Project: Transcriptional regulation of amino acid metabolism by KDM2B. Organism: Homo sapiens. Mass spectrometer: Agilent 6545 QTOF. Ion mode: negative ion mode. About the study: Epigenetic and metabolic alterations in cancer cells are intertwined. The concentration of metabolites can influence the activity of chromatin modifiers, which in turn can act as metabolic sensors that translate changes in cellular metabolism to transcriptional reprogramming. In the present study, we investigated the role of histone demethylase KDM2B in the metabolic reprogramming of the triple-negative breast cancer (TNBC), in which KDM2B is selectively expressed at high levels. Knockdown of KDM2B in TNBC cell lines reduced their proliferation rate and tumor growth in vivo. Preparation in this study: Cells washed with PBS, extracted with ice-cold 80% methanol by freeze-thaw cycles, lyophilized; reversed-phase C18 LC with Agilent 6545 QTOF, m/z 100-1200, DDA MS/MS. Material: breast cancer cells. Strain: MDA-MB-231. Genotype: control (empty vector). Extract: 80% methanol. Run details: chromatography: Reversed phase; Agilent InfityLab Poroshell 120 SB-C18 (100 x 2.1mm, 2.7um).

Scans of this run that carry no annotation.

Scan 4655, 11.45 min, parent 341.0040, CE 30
[146.9377,4];
[216.9880,50];
[232.9830,6];
[236.9939,100];
[237.9973,5];
[257.0037,16];
[260.9964,5];
[277.0066,4];
[280.9799,11];
[300.9934,6]

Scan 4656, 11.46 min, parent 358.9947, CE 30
[232.9830,4];
[254.9870,100];
[274.9927,8];
[278.9849,5]

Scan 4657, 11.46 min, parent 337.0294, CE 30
[71.0091,21];
[75.0434,9];
[92.9941,7];
[102.9475,19];
[146.9379,74];
[166.9922,10];
[190.9270,9];
[193.0082,22];
[204.9887,26];
[210.9824,7];
[213.0148,36];
[216.9910,10];
[228.9907,10];
[232.9829,100];
[236.9975,16];
[248.9967,10];
[252.9900,39];
[256.9839,27];
[272.9971,9];
[276.9891,21];
[279.0070,7];
[296.9969,11]

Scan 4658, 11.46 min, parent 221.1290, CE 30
[87.9240,8];
[89.0037,6];
[99.9246,9];
[103.9192,21];
[113.0011,4];
[115.9197,16];
[118.8985,12];
[131.0123,6];
[132.9585,4];
[134.8929,7];
[154.9919,16];
[174.0226,5];
[175.0197,33];
[176.9029,7];
[177.9122,9];
[178.1219,100];
[179.1270,7];
[185.8746,10];
[192.9879,4];
[208.8935,5]

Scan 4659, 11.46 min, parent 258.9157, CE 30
[102.9476,36];
[112.9840,4];
[128.0239,14];
[129.0202,86];
[130.0157,63];
[131.0126,6];
[146.9377,100];
[154.9917,17];
[174.9977,35];
[190.9270,4];
[192.9882,18];
[195.0048,5];
[198.9989,10];
[215.0426,5];
[216.0390,22];
[217.0334,17];
[218.9875,9];
[230.9856,5];
[238.9929,19];
[241.0385,4];
[242.0355,11]

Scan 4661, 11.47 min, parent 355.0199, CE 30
[108.9890,4];
[204.9884,32];
[210.9969,41];
[224.9945,5];
[226.9924,7];
[228.9907,5];
[231.0053,100];
[242.9847,4];
[247.0000,4];
[251.0102,34];
[254.9872,10];
[266.9845,5];
[270.9804,14];
[274.9932,10];
[294.9780,7];
[314.9903,6]

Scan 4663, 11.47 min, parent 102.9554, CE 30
[62.3602,43];
[70.8238,89];
[73.0279,49];
[87.9240,100];
[97.7229,45]

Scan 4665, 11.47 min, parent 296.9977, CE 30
[68.9944,32];
[94.9941,100];
[112.9841,89];
[120.9893,9];
[144.9908,13];
[162.9982,15];
[176.9976,18];
[193.0082,15];
[209.0024,11];
[213.0142,18];
[216.9910,19];
[226.9924,16];
[229.0105,14];
[232.9830,8];
[236.9975,19];
[253.1816,12];
[255.9904,9];
[256.9839,62];
[276.9872,45]

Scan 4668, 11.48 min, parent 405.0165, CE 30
[146.9377,8];
[240.9890,52];
[254.9872,12];
[260.9969,100];
[281.0026,68];
[282.0059,4];
[284.9804,8];
[301.0117,17]

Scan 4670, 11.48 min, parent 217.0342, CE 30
[85.0120,1];
[86.0088,5];
[87.0052,4];
[99.9246,1];
[112.9840,1];
[130.0156,1];
[133.0094,1];
[144.0318,1];
[146.9850,1];
[152.9963,1];
[171.0307,1];
[172.0280,4];
[172.9540,1];
[173.9616,1];
[176.9953,2];
[185.1175,1];
[197.0009,2];
[199.0224,2];
[200.0211,2];
[217.0335,100]

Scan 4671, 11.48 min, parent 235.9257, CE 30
[87.9241,23];
[102.9999,35];
[103.9194,57];
[104.9274,8];
[121.0284,23];
[123.9443,7];
[146.9374,26];
[152.9963,16];
[166.9922,15];
[170.9862,7];
[174.0226,6];
[176.9953,6];
[187.9397,7];
[189.0344,8];
[190.9270,10];
[191.9217,5];
[194.9868,18];
[197.0037,10];
[214.9924,27];
[216.9883,100];
[218.0317,31];
[219.0275,18]

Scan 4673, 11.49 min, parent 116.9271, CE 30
[73.0279,8];
[99.9245,15];
[116.9277,100]

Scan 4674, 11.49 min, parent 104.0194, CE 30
[69.5660,67];
[72.2394,100];
[84.3916,64];
[87.4373,66];
[87.5382,62];
[87.9240,65];
[88.5008,66];
[92.3746,63]

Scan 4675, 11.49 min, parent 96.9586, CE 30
[78.9576,65];
[79.9559,4];
[96.9586,100]

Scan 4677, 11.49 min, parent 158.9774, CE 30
[62.9875,4];
[70.9977,5];
[86.9923,6];
[92.9941,7];
[97.0647,9];
[102.9871,22];
[114.9877,22];
[116.9277,8];
[130.0154,40];
[131.0126,100];
[131.9838,6]

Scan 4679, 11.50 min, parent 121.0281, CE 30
[50.1334,2];
[71.6594,2];
[71.7982,3];
[75.9436,2];
[103.7457,3];
[121.0284,100]

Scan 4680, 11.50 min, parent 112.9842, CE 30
[68.9945,100];
[112.9842,7]

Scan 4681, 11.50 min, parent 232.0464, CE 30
[87.0054,4];
[99.9246,12];
[101.0202,4];
[102.0040,8];
[112.9840,3];
[115.9198,11];
[116.9277,5];
[143.9515,5];
[144.9229,7];
[146.0815,3];
[166.9922,3];
[175.9414,4];
[185.8723,3];
[186.9320,4];
[187.9397,5];
[190.9920,5];
[192.9904,4];
[204.9886,5];
[210.9998,5];
[212.9965,6];
[218.9229,4];
[232.0481,100]

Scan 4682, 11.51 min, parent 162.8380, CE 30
[64.9934,1];
[92.9941,3];
[118.9910,17];
[131.0126,1];
[142.9910,5];
[144.0301,1];
[162.8384,100]

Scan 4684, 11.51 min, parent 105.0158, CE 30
[57.5720,36];
[64.7679,43];
[71.0085,100];
[78.5407,48];
[94.4589,35]

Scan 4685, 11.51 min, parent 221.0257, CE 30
[70.0721,21];
[87.9241,27];
[89.0039,23];
[99.9247,33];
[103.9184,56];
[115.9197,40];
[118.8985,33];
[131.0126,16];
[134.8932,22];
[137.0008,9];
[154.9919,45];
[174.0226,34];
[175.0198,91];
[176.0189,10];
[176.9036,19];
[177.9127,18];
[178.1221,100];
[184.8765,11];
[185.8750,26];
[192.9879,12];
[200.9975,10];
[208.8935,15]

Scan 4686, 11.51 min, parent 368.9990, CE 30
[84.1158,5];
[174.9978,6];
[178.9932,7];
[205.0081,25];
[216.9880,17];
[219.0059,8];
[225.0140,41];
[236.9940,15];
[244.9831,84];
[248.9967,12];
[264.9886,100];
[284.9987,24];
[305.0055,7]

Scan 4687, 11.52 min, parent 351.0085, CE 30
[70.0162,23];
[138.0979,7];
[170.9861,37];
[184.0164,6];
[187.0169,10];
[192.9624,7];
[197.0011,9];
[198.9989,17];
[206.9880,18];
[216.9880,11];
[218.0316,17];
[219.0275,32];
[224.2856,6];
[226.9924,72];
[242.9883,7];
[244.9837,20];
[246.9998,100];
[250.9912,11];
[267.0052,21];
[270.9804,7];
[289.0341,7];
[290.9875,16]

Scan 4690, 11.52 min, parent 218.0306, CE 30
[86.0088,2];
[87.0054,5];
[99.9246,1];
[112.9840,2];
[144.0318,1];
[145.0272,1];
[170.9862,1];
[172.0274,2];
[173.0246,3];
[178.9909,1];
[197.0037,1];
[198.9989,1];
[200.0200,2];
[201.0164,1];
[218.0316,100]

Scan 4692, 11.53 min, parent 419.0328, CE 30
[50.9165,10];
[63.0231,9];
[70.0017,37];
[110.9080,11];
[228.9907,21];
[234.9996,45];
[244.9837,16];
[248.9967,17];
[255.0073,100];
[266.9845,32];
[275.0114,67];
[294.9825,86];
[298.9974,18];
[314.9903,31];
[364.2086,11];
[379.9007,11]

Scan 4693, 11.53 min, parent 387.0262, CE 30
[108.9890,9];
[146.9242,7];
[216.9910,19];
[218.7541,8];
[222.9976,75];
[236.9975,13];
[243.0071,100];
[254.9872,22];
[263.0123,89];
[266.9887,10];
[282.9787,59];
[286.9942,8];
[302.9845,11];
[306.9804,17];
[329.0276,7];
[347.0034,7];
[376.0810,8]

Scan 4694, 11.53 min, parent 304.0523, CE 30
[129.0188,11];
[130.0156,20];
[131.0126,9];
[154.9919,15];
[173.0274,83];
[174.0225,100];
[175.0198,15];
[178.9909,10];
[181.0066,12];
[192.9879,10];
[198.9989,16];
[216.9888,28];
[220.9835,35];
[222.9819,10];
[224.9977,11];
[243.0314,16];
[244.9837,53];
[261.0404,15];
[264.9858,32];
[282.9777,25];
[286.0419,41];
[287.0396,60]

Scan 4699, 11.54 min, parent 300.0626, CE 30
[96.0076,8];
[120.0443,100];
[123.0306,47];
[153.0287,42];
[179.0091,83];
[187.9397,4];
[194.9867,7];
[197.0011,8];
[214.9918,8];
[216.9880,4];
[232.9836,16];
[238.9929,8];
[240.9888,10];
[252.9907,6];
[259.0002,5];
[260.9764,8];
[278.9849,9];
[280.9797,20];
[300.0640,20]

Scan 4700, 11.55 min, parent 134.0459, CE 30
[79.9240,6];
[84.9006,5];
[92.0236,5];
[107.0353,14];
[134.0457,100]

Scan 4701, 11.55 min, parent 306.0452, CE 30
[130.0155,13];
[131.0129,18];
[154.9919,6];
[173.0274,15];
[174.0226,100];
[175.0197,95];
[192.9879,6];
[216.9885,17];
[220.9837,16];
[224.9977,6];
[226.9921,11];
[242.9847,8];
[244.0265,13];
[244.9836,15];
[247.0000,10];
[262.0393,15];
[263.0359,7];
[264.9890,10];
[266.9838,42];
[287.0410,21];
[288.0343,73];
[289.0286,22]

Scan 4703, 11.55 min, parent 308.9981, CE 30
[146.9377,6];
[204.9887,100];
[224.9945,41];
[228.9907,10];
[245.0020,19];
[248.9997,12];
[268.9860,8];
[288.9875,6];
[308.9952,5]

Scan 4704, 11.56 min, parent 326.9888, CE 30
[136.9096,6];
[146.9377,6];
[216.9880,5];
[238.9929,4];
[242.9846,100];
[243.9902,6];
[266.9879,33];
[286.9926,9];
[307.0051,9]

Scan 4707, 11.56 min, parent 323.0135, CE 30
[78.9576,9];
[120.8354,7];
[130.9913,22];
[146.9377,18];
[152.9963,9];
[174.9539,8];
[178.9909,13];
[192.9877,32];
[194.9868,10];
[198.9988,59];
[212.9995,7];
[214.9918,16];
[216.9881,33];
[219.0056,100];
[222.9819,19];
[239.0105,26];
[242.9883,27];
[254.9872,12];
[258.9804,11];
[262.9955,18];
[282.9787,51];
[302.9845,16]

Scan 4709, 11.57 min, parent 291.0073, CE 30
[78.9576,6];
[112.9840,6];
[115.9197,9];
[130.0156,23];
[131.0130,31];
[145.0289,20];
[166.9922,13];
[180.9881,8];
[186.9977,100];
[204.9895,28];
[207.0053,42];
[210.9998,15];
[217.0335,11];
[218.0316,7];
[227.0119,9];
[230.9856,17];
[242.9847,7];
[244.0263,6];
[245.0237,7];
[247.0000,6];
[250.9950,22];
[270.9771,37]

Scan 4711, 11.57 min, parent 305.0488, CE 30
[130.0158,11];
[131.0126,10];
[154.9922,15];
[173.0271,35];
[174.0225,100];
[175.0197,48];
[178.9909,9];
[181.0066,10];
[201.0137,8];
[216.9876,18];
[220.9832,27];
[224.9977,11];
[243.0314,7];
[244.0263,8];
[244.9830,32];
[261.0404,10];
[262.0389,15];
[264.9880,22];
[284.9986,9];
[286.0420,9];
[287.0400,50];
[288.0339,45]

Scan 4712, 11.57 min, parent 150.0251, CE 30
[92.9269,9];
[104.0189,65];
[105.0161,100];
[130.0156,8];
[131.0127,11]

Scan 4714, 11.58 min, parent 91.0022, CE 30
[56.7222,32];
[65.7529,31];
[69.9240,40];
[70.6664,100];
[83.3130,32];
[84.8316,32]

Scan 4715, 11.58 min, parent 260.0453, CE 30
[75.0071,5];
[128.0238,6];
[129.0201,54];
[130.0156,100];
[131.0126,26];
[146.9376,4];
[154.9915,5];
[192.9881,5];
[216.0391,9];
[217.0334,31];
[218.0314,10];
[220.9836,4];
[240.9884,6];
[242.0354,8];
[243.0312,14];
[260.0470,8]

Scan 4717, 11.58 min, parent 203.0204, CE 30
[129.0202,6];
[130.0156,19];
[157.0138,30];
[158.0113,100];
[159.9544,5];
[182.9863,6]

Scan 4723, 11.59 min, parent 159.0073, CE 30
[68.9944,4];
[86.9923,8];
[92.9949,6];
[97.0647,8];
[102.9871,21];
[113.0958,17];
[114.9878,26];
[116.9277,6];
[130.0155,27];
[130.9828,100];
[131.9838,9]

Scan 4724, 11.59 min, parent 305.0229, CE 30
[130.0155,11];
[131.0125,12];
[154.9919,10];
[173.0274,39];
[174.0225,100];
[175.0197,43];
[178.9909,8];
[181.0066,13];
[201.0137,8];
[216.9880,14];
[220.9836,26];
[224.9977,8];
[243.0314,7];
[244.0263,7];
[244.9828,41];
[261.0410,12];
[262.0395,10];
[264.9875,31];
[284.9986,9];
[286.0423,12];
[287.0399,51];
[288.0341,42]

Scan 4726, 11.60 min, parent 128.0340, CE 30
[50.1930,16];
[61.8777,16];
[65.8375,18];
[70.6607,47];
[90.7582,18];
[92.5677,19];
[122.3654,19];
[128.0331,100]

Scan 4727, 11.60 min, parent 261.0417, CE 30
[129.0201,25];
[130.0156,100];
[131.0126,53];
[217.0333,17];
[218.0314,23];
[243.0312,9];
[244.0261,9];
[261.0396,10]

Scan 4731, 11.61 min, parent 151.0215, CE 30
[92.9278,7];
[104.0199,15];
[105.0161,100];
[131.0122,9]

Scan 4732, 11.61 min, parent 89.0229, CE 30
[55.6367,4];
[70.6765,7];
[89.0227,100]

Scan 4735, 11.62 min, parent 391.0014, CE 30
[71.0619,7];
[216.9882,13];
[266.9844,100];
[286.9937,43]

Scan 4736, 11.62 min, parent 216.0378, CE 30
[68.9944,2];
[86.0088,11];
[87.0054,4];
[115.0100,2];
[116.9949,2];
[120.8947,3];
[131.9967,2];
[143.0352,3];
[148.9482,2];
[152.9963,5];
[166.9922,5];
[170.8717,3];
[171.1008,3];
[176.9953,4];
[194.9867,5];
[197.0011,6];
[198.0253,4];
[199.0229,6];
[203.7720,2];
[216.0390,100]

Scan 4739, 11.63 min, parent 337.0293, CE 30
[75.0434,9];
[102.9475,17];
[108.9890,7];
[133.8632,8];
[145.9409,7];
[146.9378,79];
[193.0082,25];
[204.9894,30];
[209.0024,8];
[213.0138,49];
[220.9836,8];
[224.9945,10];
[228.9907,11];
[232.9832,100];
[236.9975,17];
[247.0000,8];
[248.9967,11];
[252.9897,32];
[256.9817,32];
[276.9891,26];
[296.9969,13];
[316.9826,14]

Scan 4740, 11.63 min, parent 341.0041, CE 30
[69.9534,9];
[146.9377,4];
[216.9879,50];
[232.9830,8];
[236.9939,100];
[240.9888,5];
[257.0039,24];
[260.9804,6];
[277.0066,5];
[280.9792,11];
[300.9934,7];
[320.9976,6]

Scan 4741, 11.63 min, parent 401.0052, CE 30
[190.9920,10];
[217.0092,11];
[228.9874,11];
[237.0147,46];
[248.9967,35];
[256.9840,85];
[264.9890,10];
[276.9899,100];
[296.9973,63];
[317.0093,19];
[356.9164,21];
[357.0443,18];
[383.0384,22]

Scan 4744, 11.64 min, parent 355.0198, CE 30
[92.9949,6];
[112.9840,5];
[204.9887,45];
[210.9972,36];
[224.9945,8];
[228.9874,6];
[231.0054,100];
[234.9825,4];
[247.0000,7];
[248.9780,6];
[251.0100,39];
[254.9872,8];
[266.9845,7];
[270.9804,24];
[274.9915,17];
[288.9922,4];
[294.9780,10];
[314.9903,14];
[343.2150,5]

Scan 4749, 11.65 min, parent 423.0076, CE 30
[140.8966,5];
[160.0850,5];
[191.8133,5];
[248.9967,6];
[278.9841,100];
[298.9914,57];
[307.2203,6];
[318.9995,15];
[423.0051,5]

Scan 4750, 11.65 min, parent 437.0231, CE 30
[72.0615,8];
[111.1310,8];
[112.9840,12];
[150.0771,7];
[216.7699,7];
[252.9869,19];
[266.9846,11];
[272.9975,100];
[293.0033,68];
[298.7034,8];
[302.9045,7];
[313.0060,26];
[332.9744,14];
[336.9927,9];
[348.3870,7]

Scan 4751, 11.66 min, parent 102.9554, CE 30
[57.5008,51];
[71.6646,49];
[87.9240,100];
[96.4131,42]

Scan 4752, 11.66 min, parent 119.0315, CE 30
[54.7058,94];
[84.3042,100];
[114.0670,95];
[119.0340,100]

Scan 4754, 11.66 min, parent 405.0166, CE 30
[96.9586,11];
[112.9851,4];
[146.9377,6];
[203.1362,4];
[240.9884,50];
[254.9872,11];
[260.9960,100];
[281.0019,90];
[282.0059,6];
[284.9804,6];
[301.0086,26];
[302.0114,4];
[304.9853,7];
[324.9948,5];
[344.9889,5];
[360.9082,26]

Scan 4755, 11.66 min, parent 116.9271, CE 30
[73.0279,6];
[99.9247,13];
[107.8677,2];
[115.0357,2];
[116.9277,100]

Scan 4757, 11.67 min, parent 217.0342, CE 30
[68.9944,1];
[86.0086,6];
[87.0053,4];
[92.0202,1];
[99.9236,1];
[112.9840,1];
[115.9196,1];
[144.0318,1];
[146.9850,1];
[152.9945,1];
[166.9921,1];
[171.0307,2];
[172.0279,3];
[176.9953,1];
[197.0034,2];
[199.0229,2];
[200.0196,3];
[217.0335,100]

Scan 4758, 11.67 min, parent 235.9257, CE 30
[87.9239,39];
[102.9999,38];
[103.9192,62];
[105.0161,8];
[123.9456,7];
[128.9952,9];
[146.9377,35];
[152.9963,16];
[159.0069,6];
[166.9922,9];
[170.9862,13];
[173.0015,7];
[175.0198,6];
[176.9953,9];
[189.0368,13];
[190.9295,11];
[194.9868,25];
[197.0011,17];
[214.9946,34];
[216.9880,100];
[218.0319,37];
[219.0275,22]

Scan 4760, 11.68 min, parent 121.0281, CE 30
[52.7620,2];
[55.1588,2];
[64.7852,2];
[72.0273,4];
[98.7080,2];
[101.0491,2];
[121.0284,100]
